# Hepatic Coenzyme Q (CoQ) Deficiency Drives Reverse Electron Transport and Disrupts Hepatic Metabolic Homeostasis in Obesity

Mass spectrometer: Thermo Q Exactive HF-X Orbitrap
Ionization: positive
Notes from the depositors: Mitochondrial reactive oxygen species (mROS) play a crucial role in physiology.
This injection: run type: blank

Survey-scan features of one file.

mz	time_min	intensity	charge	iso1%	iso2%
203.035	1.56	3.7e4	-	-	-
260.964	1.56	2.7e4	-	-	-
333.811	1.56	2.1e4	-	-	-
180.033	1.56	1.7e4	-	-	-
232.170	1.56	1.7e4	-	-	-
221.163	1.56	1.2e4	-	-	-
120.988	1.58	2.2e4	-	-	-
269.884	1.58	2.0e4	-	-	-
205.034	1.58	1.7e4	-	-	-
468.894	1.62	1.7e4	-	-	-
146.949	1.62	1.5e4	-	-	-
419.316	1.62	1.2e4	-	-	-
154.978	1.62	1.2e4	-	-	-
214.896	1.64	2.4e4	-	-	-
260.906	1.64	1.1e4	-	-	-
721.557	1.64	9.5e3	-	-	-
278.938	1.67	3.8e4	-	-	-
203.036	1.67	3.4e4	-	-	-
101.116	1.67	1.4e4	-	-	-
425.288	1.67	1.3e4	-	-	-
182.165	1.67	1.3e4	-	-	-
196.885	1.67	1.3e4	-	-	-
187.006	1.67	1.1e4	-	-	-
136.062	1.67	1.1e4	-	-	-
343.004	1.69	3.2e4	-	-	-
247.227	1.69	2.1e4	-	-	-
276.890	1.69	1.9e4	-	-	-
284.925	1.69	1.5e4	-	-	-
745.523	1.69	1.5e4	-	-	-
234.912	1.69	1.4e4	-	-	-
206.067	1.69	1.4e4	-	-	-
163.112	1.69	1.2e4	-	-	-
363.874	1.69	1.1e4	-	-	-
325.143	1.69	9.5e3	-	-	-
701.632	1.71	3.4e4	-	-	-
741.655	1.71	2.7e4	1	53	-
164.991	1.71	2.5e4	-	-	-
356.818	1.71	2.4e4	-	-	-
388.342	1.71	2.0e4	-	-	-
354.820	1.71	1.9e4	-	-	-
275.919	1.71	1.8e4	-	-	-
624.630	1.71	1.7e4	-	-	-
399.347	1.71	1.2e4	-	-	-
148.095	1.71	1.2e4	-	-	-
328.988	1.71	1.2e4	-	-	-
184.170	1.71	8.4e3	-	-	-
80.949	1.71	8.3e3	-	-	-
255.075	1.73	3.3e4	-	-	-
189.010	1.73	2.6e4	-	-	-
229.034	1.73	2.5e4	-	-	-
295.098	1.73	2.0e4	-	-	-
250.892	1.73	1.6e4	-	-	-
252.929	1.73	1.3e4	-	-	-
281.082	1.73	1.2e4	-	-	-
402.883	1.73	1.2e4	-	-	-
208.939	1.75	1.1e4	-	-	-
328.842	1.75	9.9e3	-	-	-
308.912	1.75	8.1e3	-	-	-
345.002	1.78	2.5e4	-	-	-
261.110	1.78	1.5e4	-	-	-
247.907	1.78	1.3e4	-	-	-
358.816	1.78	1.0e4	-	-	-
194.079	1.80	3.1e4	-	-	-
274.892	1.80	1.8e4	-	-	-
156.139	1.80	1.7e4	-	-	-
414.270	1.80	1.6e4	-	-	-
206.118	1.80	1.5e4	-	-	-
394.301	1.80	1.3e4	-	-	-
239.128	1.80	1.3e4	-	-	-
186.186	1.80	1.1e4	-	-	-
210.957	1.80	9.3e3	-	-	-
108.081	1.80	9.2e3	-	-	-
142.123	1.82	3.9e4	-	-	-
233.202	1.82	3.4e4	-	-	-
140.107	1.82	2.8e4	-	-	-
102.034	1.82	2.6e4	-	-	-
180.175	1.82	2.4e4	-	-	-
172.097	1.82	2.3e4	-	-	-
86.097	1.82	1.1e4	-	-	-
219.186	1.84	4.1e4	-	-	-
207.150	1.84	4.0e4	-	-	-
167.155	1.84	3.9e4	-	-	-
265.116	1.84	2.6e4	-	-	-
153.139	1.84	2.0e4	-	-	-
209.139	1.84	1.8e4	-	-	-
165.103	1.84	1.3e4	-	-	-
437.236	1.86	3.9e4	-	-	-
253.176	1.86	3.9e4	-	-	-
221.139	1.86	3.1e4	-	-	-
409.184	1.86	3.0e4	-	-	-
197.130	1.86	2.3e4	-	-	-
328.233	1.86	2.3e4	-	-	-
239.082	1.86	2.3e4	-	-	-
195.074	1.86	2.0e4	-	-	-
118.066	1.86	1.7e4	-	-	-
341.229	1.86	1.6e4	-	-	-
111.040	1.86	1.6e4	-	-	-
81.521	1.86	1.6e4	-	-	-
195.173	1.86	1.4e4	-	-	-
140.999	1.88	3.4e4	-	-	-
263.911	1.88	1.9e4	-	-	-
432.900	1.88	1.4e4	-	-	-
380.874	1.88	1.0e4	-	-	-
339.963	1.91	1.8e4	-	-	-
136.950	1.91	1.6e4	-	-	-
316.921	1.91	1.5e4	-	-	-
372.231	1.91	1.2e4	-	-	-
102.969	1.93	2.8e4	-	-	-
139.972	1.93	2.8e4	-	-	-
182.026	1.93	2.7e4	-	-	-
125.025	1.93	1.8e4	-	-	-
92.038	1.93	1.8e4	-	-	-
314.968	1.93	1.5e4	-	-	-
146.165	1.93	1.4e4	-	-	-
264.986	1.95	1.4e4	-	-	-
175.001	1.95	1.3e4	-	-	-
146.948	1.95	1.2e4	-	-	-
273.992	1.95	1.2e4	-	-	-
363.956	1.95	8.7e3	-	-	-
425.287	1.95	8.7e3	-	-	-
167.049	1.97	3.5e4	-	-	-
80.989	1.97	1.8e4	-	-	-
184.046	1.97	1.7e4	-	-	-
217.164	1.97	1.6e4	-	-	-
111.922	1.97	1.5e4	-	-	-
414.954	1.97	1.3e4	-	-	-
318.948	1.97	9.1e3	-	-	-
182.983	1.99	1.8e4	-	-	-
297.953	1.99	1.5e4	-	-	-
114.070	1.99	9.0e3	-	-	-
304.970	2.01	1.5e4	-	-	-
474.805	2.01	1.4e4	-	-	-
352.876	2.01	1.2e4	-	-	-
140.991	2.01	1.1e4	-	-	-
215.089	2.04	1.4e4	-	-	-
183.062	2.04	1.1e4	-	-	-
242.881	2.04	1.0e4	-	-	-
140.062	2.04	8.1e3	-	-	-
204.994	2.06	1.5e4	-	-	-
282.014	2.06	1.3e4	-	-	-
196.918	2.06	1.3e4	-	-	-
239.216	2.06	1.3e4	-	-	-
211.181	2.06	1.3e4	-	-	-
189.998	2.06	1.3e4	-	-	-
160.009	2.06	1.1e4	-	-	-
196.885	2.06	1.1e4	-	-	-
155.154	2.06	1.0e4	-	-	-
143.036	2.06	9.8e3	-	-	-
140.032	2.08	2.6e4	-	-	-
129.957	2.08	1.5e4	-	-	-
200.043	2.08	1.4e4	-	-	-
438.915	2.08	1.2e4	-	-	-
133.080	2.10	1.5e4	-	-	-
303.970	2.10	1.2e4	-	-	-
221.967	2.10	1.2e4	-	-	-
158.097	2.10	1.1e4	-	-	-
477.311	2.10	9.4e3	-	-	-
138.092	2.10	9.2e3	-	-	-
298.995	2.13	2.1e4	-	-	-
484.925	2.13	1.6e4	-	-	-
187.004	2.13	1.3e4	-	-	-
380.874	2.13	1.2e4	-	-	-
302.145	2.13	1.2e4	-	-	-
508.992	2.13	1.2e4	-	-	-
263.903	2.13	1.1e4	-	-	-
269.884	2.13	9.8e3	-	-	-
139.942	2.13	8.6e3	-	-	-
247.115	2.15	1.9e4	-	-	-
456.861	2.15	1.2e4	-	-	-
166.087	2.15	1.0e4	-	-	-
187.945	2.17	1.2e4	-	-	-
287.946	2.17	9.8e3	-	-	-
466.981	2.17	9.7e3	-	-	-
480.823	2.17	8.9e3	-	-	-
181.073	2.22	1.2e4	-	-	-
303.978	2.22	1.1e4	-	-	-
179.126	2.24	1.4e4	-	-	-
295.098	2.24	1.2e4	-	-	-
236.910	2.24	1.1e4	-	-	-
365.873	2.24	9.3e3	-	-	-
140.107	2.24	8.7e3	-	-	-
159.008	2.26	1.7e4	-	-	-
418.848	2.26	1.3e4	-	-	-
229.034	2.26	1.2e4	-	-	-
140.991	2.26	1.1e4	-	-	-
510.799	2.26	1.1e4	-	-	-
204.016	2.29	2.0e4	-	-	-
440.830	2.29	1.8e4	-	-	-
296.918	2.29	1.4e4	-	-	-
273.991	2.29	1.2e4	-	-	-
486.838	2.29	1.1e4	-	-	-
337.984	2.29	8.3e3	-	-	-
256.926	2.29	7.8e3	-	-	-
350.839	2.31	1.4e4	-	-	-
170.097	2.31	1.3e4	-	-	-
182.191	2.31	1.1e4	-	-	-
550.897	2.31	9.5e3	-	-	-
122.981	2.31	9.1e3	-	-	-
181.974	2.33	3.2e4	-	-	-
142.998	2.33	1.4e4	-	-	-
